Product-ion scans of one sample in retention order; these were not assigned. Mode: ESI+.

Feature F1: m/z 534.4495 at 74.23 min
296.3714 [999]
516.4734 [120]
517.5013 [117]
518.4316 [44]
498.3452 [32]

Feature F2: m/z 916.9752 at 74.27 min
882.0081 [999]
900.0031 [264]
899.0383 [190]
863.9886 [130]
881.0844 [47]
843.0342 [35]

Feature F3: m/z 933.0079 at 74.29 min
916.0696 [999]
898.1179 [872]
915.2071 [437]
605.5988 [365]
633.6773 [320]
880.0645 [211]
659.7213 [170]
577.5921 [148]
631.7018 [140]
914.3512 [111]
661.7237 [92]
603.6697 [85]
897.1776 [83]
687.6108 [59]
632.7129 [53]
877.1635 [46]
607.6681 [43]
870.0543 [43]

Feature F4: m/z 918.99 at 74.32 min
884.0139 [999]
901.9801 [666]
645.6501 [229]
901.1035 [174]
619.5941 [169]
865.9534 [129]
883.2118 [76]
900.1898 [52]
650.8430 [51]
594.7531 [48]
673.7370 [39]
647.6896 [36]

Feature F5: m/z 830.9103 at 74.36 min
814.0210 [999]
813.0104 [758]
732.9266 [699]
796.0386 [274]
340.4005 [151]
284.2796 [105]
775.0100 [97]
746.8796 [96]
578.7175 [81]
798.9573 [65]
794.9868 [65]
796.9909 [64]
184.1253 [59]
550.6418 [54]
704.8099 [50]
789.1650 [49]
771.0421 [49]
522.5905 [44]

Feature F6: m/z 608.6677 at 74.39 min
608.6691 [999]
282.3150 [133]
352.3932 [49]
296.3306 [47]
590.6587 [41]
300.3254 [14]
520.5801 [13]
436.4866 [13]
591.6616 [10]
286.3098 [7]
478.5338 [6]
356.3878 [6]
353.3967 [5]

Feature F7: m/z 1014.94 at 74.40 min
687.7053 [999]
659.6617 [729]
715.7149 [593]
998.0010 [363]
603.6072 [166]
631.6132 [100]
713.7758 [33]

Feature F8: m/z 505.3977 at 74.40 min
109.1010 [999]
95.0850 [983]
275.8281 [751]
351.1802 [739]
241.2830 [704]
405.3927 [655]
249.0852 [649]
206.9590 [636]
127.9192 [631]
175.8353 [628]
298.2428 [617]
171.9779 [589]

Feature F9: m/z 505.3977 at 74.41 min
487.5793 [999]
296.2962 [140]
497.2242 [134]
174.2034 [129]
323.1954 [107]
477.5726 [105]
361.2362 [105]
343.0016 [100]
463.5237 [83]
488.4685 [70]
363.1659 [67]
256.2827 [66]
165.2019 [66]
309.3792 [65]
470.4236 [63]
337.6686 [60]
478.4229 [60]
351.4262 [57]

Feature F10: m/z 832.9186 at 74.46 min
815.9039 [999]
815.0103 [539]
576.6717 [116]
590.6928 [72]
520.6422 [69]
342.3615 [62]
184.1652 [46]
797.8912 [41]
522.5320 [40]
814.3055 [40]
548.5637 [38]
591.8143 [36]
577.7729 [35]

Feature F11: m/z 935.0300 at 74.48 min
917.0676 [999]
900.0385 [138]
899.0591 [117]
918.0753 [100]
879.8857 [36]

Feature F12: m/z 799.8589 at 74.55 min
781.9155 [999]
474.5327 [217]
770.9384 [200]
773.0338 [147]
673.7272 [126]
631.6618 [117]
715.7874 [113]
547.4717 [110]
645.6855 [110]
781.1830 [99]
729.8745 [97]
687.7330 [93]
561.7015 [92]
519.6216 [90]
533.5925 [89]
491.5127 [84]
701.7949 [84]
743.9079 [83]

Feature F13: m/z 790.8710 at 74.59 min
773.9542 [999]
773.1353 [259]
605.7107 [234]
592.7592 [231]
772.4273 [75]
755.9556 [47]
534.6116 [46]
552.6451 [46]
745.0541 [39]
535.7040 [35]

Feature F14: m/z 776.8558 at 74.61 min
759.8709 [999]
758.9650 [257]
300.3050 [127]
356.3892 [82]

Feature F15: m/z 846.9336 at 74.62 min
846.9357 [999]
590.6593 [78]
534.5972 [42]
828.9266 [37]
591.6632 [33]
829.9291 [24]
535.6001 [15]
594.6551 [6]
562.6285 [6]
592.6668 [5]
830.9327 [5]

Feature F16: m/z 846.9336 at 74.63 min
829.1150 [999]
590.8030 [517]
830.1058 [271]
534.7238 [247]
591.8298 [82]

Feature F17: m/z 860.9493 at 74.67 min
843.9919 [999]
843.2129 [370]
842.0910 [69]
576.6921 [46]
650.7697 [45]
370.3484 [44]
300.3690 [34]

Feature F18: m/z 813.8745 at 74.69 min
795.9560 [999]
787.0589 [174]
757.8724 [151]
531.7074 [125]
743.9598 [124]
603.7886 [120]
729.8878 [113]
561.6338 [112]
715.7750 [111]
673.7791 [109]
687.9263 [106]
617.7421 [102]
589.7524 [98]
659.6630 [98]
558.6901 [91]
631.8312 [91]
575.7811 [77]
547.6241 [76]

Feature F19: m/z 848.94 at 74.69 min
848.9412 [999]
591.6633 [40]
846.9373 [37]
829.9295 [35]
535.6002 [19]
830.9351 [17]
590.6593 [16]
592.6672 [14]
534.5980 [11]

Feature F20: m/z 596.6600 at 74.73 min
357.4482 [999]
358.4288 [714]
356.4668 [344]

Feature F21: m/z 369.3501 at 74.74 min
369.3510 [999]
147.1166 [138]
161.1321 [138]
135.1166 [101]
109.1009 [65]
175.1477 [63]
149.1322 [61]
243.2102 [58]
259.2415 [58]
215.1791 [56]
257.2260 [49]
95.0851 [46]
203.1793 [45]
189.1636 [43]
287.2730 [42]
233.2260 [40]
163.1477 [35]
229.1945 [34]

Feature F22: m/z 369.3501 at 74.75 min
243.1785 [999]
233.1946 [785]
161.1417 [627]
259.2239 [624]
287.2549 [610]
257.2202 [596]
203.1889 [573]
135.0993 [543]
147.1250 [536]
189.1831 [491]
175.1770 [412]
273.2823 [398]
215.1725 [394]
229.2004 [343]
219.2030 [308]
149.1960 [302]
247.2244 [248]
217.1828 [227]

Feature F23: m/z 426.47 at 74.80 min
342.3454 [999]
409.4948 [706]
343.4001 [250]
339.3507 [226]
300.3442 [221]
313.3379 [159]
369.2374 [157]
286.2013 [153]
260.1979 [145]
366.3580 [140]
391.4069 [137]
323.3140 [136]
368.2792 [106]
384.2360 [97]
390.4214 [94]
395.3528 [72]
310.1917 [64]
315.3921 [63]

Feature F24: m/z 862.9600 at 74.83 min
846.0632 [999]
845.4346 [714]
844.2382 [225]
591.7097 [52]
577.6806 [45]
563.6138 [41]
370.4055 [37]
183.0023 [31]

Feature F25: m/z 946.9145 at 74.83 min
231.1737 [999]
273.2202 [699]
356.3894 [341]
338.3777 [326]
203.1432 [309]
175.1121 [287]
95.0849 [255]
189.1288 [218]
232.1789 [218]
590.6176 [212]
300.3274 [209]
123.1175 [188]
796.4142 [161]
869.5242 [160]
383.1416 [159]
832.9272 [157]
676.9944 [149]
216.9198 [146]

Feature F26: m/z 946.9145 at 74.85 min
673.7425 [999]
930.0978 [731]
647.7211 [549]
929.3126 [196]
577.5923 [140]
911.9974 [113]
884.1409 [102]
675.7104 [55]
928.2921 [39]
645.6177 [38]
648.3668 [33]
231.1817 [32]

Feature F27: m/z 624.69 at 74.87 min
301.3610 [999]
302.3392 [460]
339.4117 [108]
338.4054 [71]
535.6914 [39]

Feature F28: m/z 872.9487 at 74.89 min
856.0026 [999]
855.0146 [770]
838.0234 [417]
774.9388 [377]
817.0212 [104]
831.0965 [72]
839.0731 [71]
837.0322 [68]
841.1470 [65]
575.6257 [62]
599.5442 [57]
845.0739 [56]
746.9438 [55]
789.0311 [54]
687.8778 [52]
814.9749 [48]
732.9221 [46]
588.6616 [43]

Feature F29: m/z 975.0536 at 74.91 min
957.2846 [999]
958.1641 [965]
940.1857 [705]
919.0845 [154]
919.9716 [149]
922.2323 [148]
939.5270 [131]
677.8929 [126]
899.2642 [110]
217.2471 [107]
718.8938 [83]
629.6227 [74]
650.9551 [70]
653.7755 [70]
933.1011 [64]
675.8417 [60]
666.9249 [53]
717.8475 [51]

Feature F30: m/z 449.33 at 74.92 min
141.0974 [999]
290.2188 [857]
291.2592 [761]
142.1289 [562]
289.1872 [515]
431.4170 [442]
309.2851 [362]
85.1221 [347]
99.1356 [261]
308.3665 [252]
393.0280 [217]
291.9796 [116]
432.3874 [105]
293.0532 [76]
319.0220 [70]
413.4707 [61]
433.3907 [43]
373.4390 [43]

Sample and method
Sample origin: Homo sapiens
MS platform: LTQ Orbitrap Velos
Treatment: icMERS-CoV infection
Method: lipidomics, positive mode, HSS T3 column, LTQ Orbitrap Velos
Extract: MPLEx chloroform phase (lipids)
Material: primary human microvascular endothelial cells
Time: 36 h
Project: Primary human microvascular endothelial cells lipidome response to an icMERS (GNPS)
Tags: omics, lipidomics, MERS-CoV
MassIVE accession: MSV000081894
